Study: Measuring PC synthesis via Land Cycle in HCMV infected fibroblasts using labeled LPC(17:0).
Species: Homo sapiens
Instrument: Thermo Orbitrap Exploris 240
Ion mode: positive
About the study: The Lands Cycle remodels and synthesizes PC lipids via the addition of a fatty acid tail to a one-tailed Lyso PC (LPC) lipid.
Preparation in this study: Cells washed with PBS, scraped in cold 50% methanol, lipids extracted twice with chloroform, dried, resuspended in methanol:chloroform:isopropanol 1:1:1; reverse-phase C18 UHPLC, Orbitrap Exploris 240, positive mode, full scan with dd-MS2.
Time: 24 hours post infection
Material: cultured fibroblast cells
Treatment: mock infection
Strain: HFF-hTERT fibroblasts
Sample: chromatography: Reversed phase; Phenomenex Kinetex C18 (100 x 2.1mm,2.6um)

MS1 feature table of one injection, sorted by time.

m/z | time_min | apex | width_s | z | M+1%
864.837 | 13.21 | 5.2e5 | 6 | 1 | 63
948.931 | 13.21 | 5.1e5 | 6 | 1 | 81
1042.972 | 13.21 | 3.6e5 | 10 | 1 | 71
994.857 | 13.21 | 2.8e5 | 5 | 1 | 70
1373.178 | 13.21 | 1.9e5 | 20 | 1 | 95
963.834 | 13.21 | 1.5e5 | 12 | 1 | 85
1008.894 | 13.21 | 1.2e5 | 12 | 1 | 93
935.918 | 13.21 | 8.8e4 | 4 | - | -
906.883 | 13.21 | 8.2e4 | 4 | - | -
925.894 | 13.21 | 5.7e4 | 4 | - | -
928.831 | 13.21 | 5.2e4 | 17 | - | -
869.792 | 13.22 | 3.0e5 | 6 | 1 | 60
925.818 | 13.22 | 2.1e5 | 7 | 1 | 88
1078.952 | 13.22 | 1.3e5 | 5 | 1 | 99
894.826 | 13.22 | 9.8e4 | 4 | 1 | 68
1378.133 | 13.22 | 5.7e4 | 22 | - | -
724.696 | 13.23 | 5.3e5 | 5 | 1 | 55
808.790 | 13.23 | 5.2e5 | 5 | 1 | 56
745.625 | 13.23 | 1.0e5 | 4 | - | -
794.774 | 13.23 | 9.6e4 | 4 | 1 | 56
766.743 | 13.23 | 5.9e4 | 3 | - | -
941.792 | 13.23 | 5.3e4 | 5 | - | -
369.352 | 13.25 | 5.2e5 | 6 | 1 | 31
1054.796 | 13.25 | 1.4e5 | 4 | 2 | 150
996.894 | 13.25 | 1.0e5 | 12 | 1 | 56
1054.296 | 13.25 | 6.7e4 | 3 | - | -
979.851 | 13.25 | 5.1e4 | 35 | - | -
1457.271 | 13.26 | 8.7e4 | 21 | 1 | 86
1080.989 | 13.26 | 5.1e4 | 8 | - | -
1379.137 | 13.26 | 4.8e4 | 21 | - | -
951.834 | 13.28 | 1.3e5 | 7 | 1 | 63
1034.910 | 13.28 | 8.6e4 | 9 | 1 | 61
974.946 | 13.28 | 7.6e4 | 7 | 1 | 73
986.945 | 13.28 | 6.2e4 | 4 | - | -
1081.992 | 13.28 | 5.7e4 | 4 | - | -
895.808 | 13.28 | 4.9e4 | 7 | - | -
946.879 | 13.29 | 5.3e5 | 7 | 1 | 66
1030.973 | 13.29 | 3.3e5 | 6 | 1 | 71
902.852 | 13.29 | 8.5e4 | 6 | 1 | 66
890.852 | 13.30 | 7.9e4 | 8 | 1 | 72
